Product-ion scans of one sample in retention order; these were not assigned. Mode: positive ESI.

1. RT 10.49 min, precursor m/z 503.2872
503.2862;1.000, 501.3506;0.138, 445.2343;0.056,
501.4070;0.052, 411.2581;0.047, 466.9684;0.047,
500.3857;0.045, 457.2847;0.044, 462.9770;0.041,
173.0483;0.038

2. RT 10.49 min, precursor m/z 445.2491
443.2982;1.000, 443.3279;0.752, 301.1678;0.288,
442.7509;0.272, 399.2455;0.224, 442.3211;0.200,
103.0902;0.176, 235.2207;0.168, 402.9575;0.168,
371.2308;0.160

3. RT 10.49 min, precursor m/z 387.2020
387.1998;1.000, 385.2578;0.285, 374.1386;0.060,
341.1899;0.058, 385.2937;0.046, 90.9800;0.043,
82.9431;0.037, 219.0040;0.035, 232.2312;0.035,
344.9880;0.033

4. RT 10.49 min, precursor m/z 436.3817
98.9854;1.000, 100.9918;0.103, 116.9983;0.101,
253.0447;0.070, 434.3383;0.064, 104.9738;0.057,
377.2757;0.055, 300.9693;0.053, 85.1014;0.051,
293.2108;0.051

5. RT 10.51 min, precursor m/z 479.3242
479.3236;1.000, 311.1388;0.231, 138.9961;0.120,
329.1297;0.083, 435.3658;0.080, 405.2248;0.077,
196.1078;0.074, 337.1758;0.074, 477.3079;0.071,
197.0172;0.062

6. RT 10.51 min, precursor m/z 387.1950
387.1962;1.000, 385.2547;0.441, 341.1866;0.127,
384.1451;0.076, 90.9808;0.062, 342.1913;0.049,
343.2089;0.043, 124.9269;0.041

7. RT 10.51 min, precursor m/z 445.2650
443.3422;1.000, 443.3052;0.928, 399.2286;0.566,
131.0453;0.398, 389.2138;0.386, 249.1835;0.374,
363.3291;0.301, 443.1337;0.289, 353.2222;0.253,
341.1849;0.241

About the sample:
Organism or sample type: Homo sapiens
MS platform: maXis
Study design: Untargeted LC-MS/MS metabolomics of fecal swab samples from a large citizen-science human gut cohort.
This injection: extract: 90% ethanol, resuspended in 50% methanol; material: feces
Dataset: AmericanGut3K dataset
Tags: Fecal
MassIVE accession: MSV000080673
